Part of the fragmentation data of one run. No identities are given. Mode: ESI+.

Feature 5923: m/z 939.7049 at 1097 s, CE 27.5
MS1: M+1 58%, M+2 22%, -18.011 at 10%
- 66.954 <23>
- 75.999 <21>
- 81.070 <44>
- 91.953 <81>
- 95.086 <42>
- 133.101 <23>
- 317.210 <999>
- 526.557 <31>
- 553.075 <28>
- 635.464 <207>
- 645.487 <121>
- 659.464 <100>
- 939.709 <627>

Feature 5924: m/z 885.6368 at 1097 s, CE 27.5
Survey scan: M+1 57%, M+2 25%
- 64.968 <174>
- 76.042 <222>
- 91.951 <999>
- 184.075 <309>
- 564.364 <206>

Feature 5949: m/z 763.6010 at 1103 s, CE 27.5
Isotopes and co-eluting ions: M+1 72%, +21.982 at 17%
- 91.950 <999>
- 91.955 <645>
- 109.101 <631>
- 272.774 <809>
- 492.181 <689>

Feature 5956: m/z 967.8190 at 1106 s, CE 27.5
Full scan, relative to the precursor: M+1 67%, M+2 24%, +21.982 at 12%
- 86.097 <60>
- 91.948 <30>
- 91.954 <61>
- 125.001 <34>
- 127.886 <18>
- 181.193 <20>
- 184.074 <999>
- 332.309 <21>
- 346.131 <22>
- 431.504 <21>
- 712.752 <19>
- 792.435 <18>
- 938.237 <22>

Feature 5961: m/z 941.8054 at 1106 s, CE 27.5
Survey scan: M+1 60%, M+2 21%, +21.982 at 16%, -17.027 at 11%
- 86.097 <53>
- 91.949 <130>
- 91.955 <93>
- 119.072 <34>
- 184.074 <999>
- 200.185 <48>
- 283.109 <45>
- 538.284 <52>
- 649.468 <47>
- 743.548 <43>

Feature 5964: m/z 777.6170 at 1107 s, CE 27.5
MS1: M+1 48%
- 65.898 <275>
- 91.948 <645>
- 91.954 <999>
- 95.086 <539>
- 142.083 <328>
- 181.087 <419>
- 192.184 <336>
- 223.933 <399>
- 233.164 <378>
- 309.906 <356>
- 707.686 <421>
- 777.616 <891>

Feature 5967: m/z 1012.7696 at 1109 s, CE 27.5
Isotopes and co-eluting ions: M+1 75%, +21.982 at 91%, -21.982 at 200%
- 91.950 <999>
- 120.967 <752>
- 209.125 <275>
- 255.905 <297>
- 256.142 <276>
- 402.240 <659>
- 633.528 <430>
- 658.992 <300>
- 731.496 <640>
- 763.837 <315>

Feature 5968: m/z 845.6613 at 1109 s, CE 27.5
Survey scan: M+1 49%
- 91.948 <417>
- 91.954 <619>
- 184.074 <999>
- 188.846 <210>
- 258.931 <251>
- 364.202 <241>
- 565.419 <305>
- 762.126 <264>
- 845.653 <906>

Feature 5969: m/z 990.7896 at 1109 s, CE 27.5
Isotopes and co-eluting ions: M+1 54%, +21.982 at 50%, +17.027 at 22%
- 81.071 <26>
- 84.026 <28>
- 91.055 <33>
- 91.951 <112>
- 95.086 <35>
- 138.168 <29>
- 277.988 <35>
- 282.280 <999>
- 310.311 <272>
- 367.046 <32>
- 421.825 <30>
- 807.740 <43>

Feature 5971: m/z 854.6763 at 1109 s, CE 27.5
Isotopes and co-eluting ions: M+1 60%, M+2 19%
- 60.056 <405>
- 91.949 <999>
- 91.956 <375>
- 92.097 <157>
- 167.066 <151>
- 184.074 <248>
- 438.424 <167>
- 709.728 <181>

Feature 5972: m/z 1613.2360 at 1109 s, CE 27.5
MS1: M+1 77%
- 135.756 <146>
- 150.721 <165>
- 180.023 <176>
- 451.694 <213>
- 620.943 <240>
- 817.613 <999>
- 818.617 <427>
- 1034.749 <246>
- 1532.943 <311>

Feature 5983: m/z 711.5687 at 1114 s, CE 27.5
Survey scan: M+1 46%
- 64.084 <135>
- 91.951 <711>
- 176.868 <149>
- 327.231 <470>
- 405.246 <181>
- 587.123 <162>
- 615.779 <166>
- 711.570 <999>

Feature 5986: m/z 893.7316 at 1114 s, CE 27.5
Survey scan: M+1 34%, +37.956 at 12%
- 67.055 <491>
- 71.925 <289>
- 81.071 <545>
- 91.949 <999>
- 95.086 <595>
- 105.070 <331>
- 111.019 <264>
- 176.192 <302>
- 333.387 <317>
- 401.343 <299>
- 521.098 <339>

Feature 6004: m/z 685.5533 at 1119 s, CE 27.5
- 91.925 <87>
- 91.949 <204>
- 91.954 <198>
- 230.207 <95>
- 317.209 <999>

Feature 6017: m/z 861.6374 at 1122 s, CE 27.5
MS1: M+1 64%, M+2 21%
- 91.948 <576>
- 91.954 <974>
- 148.812 <424>
- 184.074 <999>
- 330.092 <478>

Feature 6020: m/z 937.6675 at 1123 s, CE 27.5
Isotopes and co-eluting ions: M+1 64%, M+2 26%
- 69.957 <225>
- 85.087 <226>
- 91.951 <999>
- 153.044 <243>
- 286.154 <281>
- 345.981 <252>
- 409.950 <284>
- 449.239 <289>
- 655.444 <254>
- 674.923 <305>

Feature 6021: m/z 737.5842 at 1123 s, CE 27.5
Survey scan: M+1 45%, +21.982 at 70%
- 75.083 <255>
- 91.952 <282>
- 151.846 <283>
- 351.231 <999>
- 369.242 <772>
- 384.933 <306>
- 584.666 <328>
- 737.584 <865>

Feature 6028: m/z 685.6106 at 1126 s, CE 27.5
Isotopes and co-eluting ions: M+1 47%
- 91.952 <304>
- 263.193 <50>
- 317.210 <439>
- 336.803 <46>
- 453.116 <50>
- 673.742 <45>
- 685.620 <999>

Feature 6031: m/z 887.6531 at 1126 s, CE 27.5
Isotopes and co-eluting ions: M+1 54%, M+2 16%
- 91.948 <530>
- 91.954 <674>
- 184.075 <999>
- 221.232 <278>
- 270.121 <268>
- 349.117 <267>
- 428.393 <263>
- 779.654 <317>

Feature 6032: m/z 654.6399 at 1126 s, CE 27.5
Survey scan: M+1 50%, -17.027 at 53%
- 54.455 <245>
- 91.953 <999>
- 118.977 <292>
- 123.474 <309>
- 150.397 <280>
- 195.356 <316>

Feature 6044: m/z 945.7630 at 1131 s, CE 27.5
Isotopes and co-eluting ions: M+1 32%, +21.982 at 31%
- 67.055 <540>
- 81.070 <999>
- 91.054 <747>
- 91.953 <837>
- 93.070 <390>
- 95.086 <806>
- 107.086 <479>
- 109.102 <515>
- 131.087 <441>
- 500.938 <421>
- 776.421 <559>
- 779.602 <447>
- 875.486 <544>
- 905.237 <416>

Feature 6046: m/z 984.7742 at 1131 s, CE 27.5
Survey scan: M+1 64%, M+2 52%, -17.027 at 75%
- 91.952 <999>
- 101.120 <169>
- 472.696 <219>
- 514.264 <222>
- 577.506 <207>
- 788.901 <253>
- 901.112 <216>

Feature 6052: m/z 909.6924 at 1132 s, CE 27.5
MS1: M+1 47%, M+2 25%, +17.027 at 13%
- 91.954 <372>
- 92.065 <129>
- 121.919 <110>
- 136.179 <117>
- 165.814 <127>
- 184.074 <139>
- 236.124 <123>
- 463.917 <161>
- 558.297 <157>
- 565.819 <133>
- 629.451 <227>
- 645.490 <192>
- 655.635 <135>
- 700.247 <131>
- 728.602 <150>
- 766.198 <170>
- 779.681 <213>
- 909.697 <999>

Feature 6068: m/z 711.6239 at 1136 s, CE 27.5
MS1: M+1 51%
- 63.898 <54>
- 91.952 <263>
- 247.861 <67>
- 343.224 <267>
- 409.808 <76>
- 633.655 <70>
- 711.634 <999>

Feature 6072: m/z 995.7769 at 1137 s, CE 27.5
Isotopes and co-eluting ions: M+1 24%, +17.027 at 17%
- 91.951 <999>
- 91.956 <237>
- 117.070 <208>
- 151.160 <271>
- 203.181 <338>
- 932.425 <239>

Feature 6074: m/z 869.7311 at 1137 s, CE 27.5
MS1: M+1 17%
- 67.055 <638>
- 76.107 <366>
- 81.070 <625>
- 91.948 <640>
- 91.954 <999>
- 95.086 <619>
- 95.912 <383>
- 110.104 <411>
- 115.087 <430>
- 121.102 <444>
- 217.208 <424>
- 312.225 <378>
- 337.274 <660>
- 364.308 <479>
- 745.712 <469>

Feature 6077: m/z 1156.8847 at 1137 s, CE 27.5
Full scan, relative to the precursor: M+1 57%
- 91.953 <486>
- 109.936 <70>
- 148.022 <71>
- 184.074 <999>
- 348.699 <87>
- 561.338 <92>
- 583.204 <87>
- 686.985 <89>
- 755.033 <95>

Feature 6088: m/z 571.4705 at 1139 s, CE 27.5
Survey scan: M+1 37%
- 67.054 <718>
- 81.070 <854>
- 91.951 <999>
- 95.086 <386>
- 139.820 <302>
- 170.213 <285>
- 199.886 <284>
- 221.004 <260>
- 246.793 <346>
- 320.711 <293>
- 447.402 <350>

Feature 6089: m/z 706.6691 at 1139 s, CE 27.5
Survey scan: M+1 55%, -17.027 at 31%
- 75.068 <691>
- 83.882 <851>
- 93.940 <785>
- 290.826 <873>
- 296.824 <999>
- 580.352 <880>
- 650.934 <861>

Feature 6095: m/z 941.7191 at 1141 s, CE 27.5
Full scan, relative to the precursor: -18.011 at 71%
- 69.078 <47>
- 87.038 <50>
- 91.951 <270>
- 94.013 <50>
- 116.964 <62>
- 286.741 <58>
- 317.209 <999>
- 319.227 <108>
- 335.855 <58>
- 549.309 <62>
- 553.538 <60>
- 637.483 <161>
- 647.493 <87>
- 659.470 <71>
- 941.725 <656>

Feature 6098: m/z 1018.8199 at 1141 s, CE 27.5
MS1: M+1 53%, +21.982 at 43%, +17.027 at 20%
- 91.950 <365>
- 230.938 <76>
- 282.280 <999>
- 310.312 <302>
- 330.810 <79>
- 579.122 <82>

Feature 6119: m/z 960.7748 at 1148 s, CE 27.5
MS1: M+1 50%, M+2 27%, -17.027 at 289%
- 91.948 <999>
- 91.954 <919>
- 265.212 <535>
- 288.121 <567>
- 310.979 <642>
- 493.275 <547>
- 527.442 <521>
- 531.287 <515>
- 600.855 <602>
- 855.069 <684>

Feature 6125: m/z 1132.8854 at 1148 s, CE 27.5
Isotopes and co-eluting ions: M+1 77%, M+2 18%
- 86.097 <62>
- 91.948 <153>
- 91.954 <200>
- 109.981 <30>
- 125.000 <37>
- 184.074 <999>
- 312.257 <34>

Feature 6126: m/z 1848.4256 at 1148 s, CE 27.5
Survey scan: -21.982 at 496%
- 134.973 <304>
- 208.971 <306>
- 325.569 <460>
- 419.722 <449>
- 583.796 <519>
- 591.399 <470>
- 706.994 <654>
- 947.712 <921>
- 973.727 <999>
- 1503.887 <632>

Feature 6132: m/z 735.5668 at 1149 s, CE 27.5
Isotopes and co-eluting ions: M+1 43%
- 52.957 <87>
- 58.944 <75>
- 91.950 <318>
- 104.133 <97>
- 289.001 <93>
- 338.811 <91>
- 346.718 <99>
- 353.765 <117>
- 367.225 <999>
- 718.801 <110>
- 735.562 <264>

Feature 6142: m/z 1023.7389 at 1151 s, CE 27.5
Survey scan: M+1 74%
- 72.914 <120>
- 91.054 <198>
- 91.951 <715>
- 362.034 <157>
- 440.408 <139>
- 454.058 <181>
- 693.481 <393>
- 695.500 <392>
- 719.502 <300>
- 905.191 <155>
- 1023.741 <999>

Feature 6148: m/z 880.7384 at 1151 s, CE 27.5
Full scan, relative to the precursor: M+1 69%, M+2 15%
- 67.055 <553>
- 71.064 <412>
- 81.070 <613>
- 91.948 <999>
- 91.954 <956>
- 95.086 <544>
- 95.936 <443>
- 109.102 <635>
- 121.101 <487>
- 146.982 <574>
- 153.924 <479>
- 184.073 <928>
- 659.003 <660>
- 779.544 <595>
- 791.445 <576>

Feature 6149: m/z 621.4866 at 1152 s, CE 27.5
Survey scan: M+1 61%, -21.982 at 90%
- 67.055 <617>
- 79.055 <480>
- 81.070 <469>
- 91.055 <458>
- 91.954 <776>
- 93.070 <999>
- 95.086 <415>
- 107.086 <403>
- 117.071 <293>
- 119.086 <438>
- 121.102 <400>
- 133.101 <324>
- 145.102 <393>
- 177.913 <282>
- 571.152 <322>

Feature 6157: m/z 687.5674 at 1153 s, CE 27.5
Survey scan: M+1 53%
- 60.056 <77>
- 90.935 <85>
- 91.948 <186>
- 91.954 <320>
- 276.306 <113>
- 319.224 <999>
- 319.254 <90>
- 359.688 <116>
- 539.778 <102>
- 687.573 <491>

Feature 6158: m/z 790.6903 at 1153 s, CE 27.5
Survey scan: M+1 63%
- 91.953 <999>
- 109.102 <255>
- 184.074 <482>
- 575.500 <391>

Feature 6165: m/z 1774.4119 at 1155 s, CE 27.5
- 125.119 <45>
- 171.449 <51>
- 233.196 <63>
- 236.862 <61>
- 320.494 <66>
- 432.221 <84>
- 521.438 <87>
- 593.463 <107>
- 595.468 <88>
- 597.491 <110>
- 619.476 <289>
- 620.476 <91>
- 873.698 <537>
- 874.698 <352>
- 923.716 <999>
- 924.712 <556>
- 1488.675 <104>

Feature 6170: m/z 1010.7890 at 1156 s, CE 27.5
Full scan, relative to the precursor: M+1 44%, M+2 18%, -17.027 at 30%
- 91.948 <332>
- 91.954 <999>
- 104.018 <171>
- 186.901 <150>
- 237.858 <149>
- 260.953 <146>
- 505.491 <182>

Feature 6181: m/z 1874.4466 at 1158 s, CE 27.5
- 128.769 <189>
- 133.417 <156>
- 157.312 <196>
- 202.769 <194>
- 243.910 <224>
- 263.614 <244>
- 271.678 <261>
- 582.091 <310>
- 669.482 <476>
- 742.591 <293>
- 923.712 <940>
- 953.679 <310>
- 973.729 <999>
- 978.782 <272>
- 1299.852 <371>

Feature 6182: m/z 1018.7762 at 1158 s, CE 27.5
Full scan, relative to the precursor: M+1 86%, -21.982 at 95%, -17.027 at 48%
- 91.953 <474>
- 105.070 <145>
- 128.016 <109>
- 147.117 <125>
- 282.280 <716>
- 282.306 <123>
- 310.312 <999>
- 684.062 <131>

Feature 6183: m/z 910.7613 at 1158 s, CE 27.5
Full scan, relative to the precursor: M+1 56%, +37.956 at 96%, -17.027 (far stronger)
- 63.909 <205>
- 65.402 <223>
- 91.951 <999>
- 118.507 <229>
- 225.457 <237>
- 379.118 <257>

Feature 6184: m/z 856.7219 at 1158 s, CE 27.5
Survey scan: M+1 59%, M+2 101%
- 66.963 <274>
- 91.951 <999>
- 91.956 <273>
- 95.086 <553>
- 144.015 <267>
- 165.916 <289>
- 184.074 <811>
- 186.824 <281>
- 281.983 <299>
- 776.986 <311>

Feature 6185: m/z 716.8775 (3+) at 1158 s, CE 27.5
- 179.878 <508>
- 208.987 <460>
- 236.620 <522>
- 240.968 <613>
- 243.586 <501>
- 269.461 <498>
- 284.847 <572>
- 314.763 <543>
- 353.910 <550>
- 507.725 <892>
- 1183.254 <752>
- 1183.535 <821>
- 1428.086 <999>

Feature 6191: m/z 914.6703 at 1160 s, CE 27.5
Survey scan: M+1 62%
- 75.980 <248>
- 91.949 <999>
- 91.955 <673>
- 237.757 <349>
- 257.129 <283>
- 430.265 <306>
- 443.120 <312>
- 470.682 <350>
- 854.893 <384>

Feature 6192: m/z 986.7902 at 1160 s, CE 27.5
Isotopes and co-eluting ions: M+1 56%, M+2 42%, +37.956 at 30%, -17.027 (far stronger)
- 91.948 <582>
- 91.954 <999>
- 152.161 <432>
- 515.792 <491>
- 535.036 <427>
- 891.303 <473>

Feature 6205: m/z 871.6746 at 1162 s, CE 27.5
- 67.055 <640>
- 81.070 <811>
- 82.074 <305>
- 83.086 <316>
- 91.951 <775>
- 93.071 <385>
- 95.086 <616>
- 96.089 <252>
- 97.102 <227>
- 107.086 <380>
- 109.101 <332>
- 121.101 <291>
- 123.118 <285>
- 135.117 <485>
- 196.142 <255>
- 217.183 <230>
- 355.862 <240>
- 529.980 <244>
- 543.950 <254>
- 573.481 <262>
- 574.482 <320>
- 575.495 <440>
- 576.500 <337>
- 599.498 <253>
- 758.621 <276>
- 871.669 <999>

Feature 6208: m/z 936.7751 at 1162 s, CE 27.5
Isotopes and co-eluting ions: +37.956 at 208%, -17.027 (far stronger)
- 70.961 <538>
- 91.950 <999>
- 201.002 <667>
- 479.426 <717>
- 488.074 <684>
- 663.350 <782>

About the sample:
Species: Mus musculus
Instrument: Thermo Q Exactive Orbitrap
Study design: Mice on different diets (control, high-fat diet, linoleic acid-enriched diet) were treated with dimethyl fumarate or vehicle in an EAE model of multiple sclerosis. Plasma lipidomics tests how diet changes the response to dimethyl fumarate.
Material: blood plasma
Treatment: dimethyl fumarate
Medium: high-fat diet
Run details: sample source: Plasma; diet: HFD
Data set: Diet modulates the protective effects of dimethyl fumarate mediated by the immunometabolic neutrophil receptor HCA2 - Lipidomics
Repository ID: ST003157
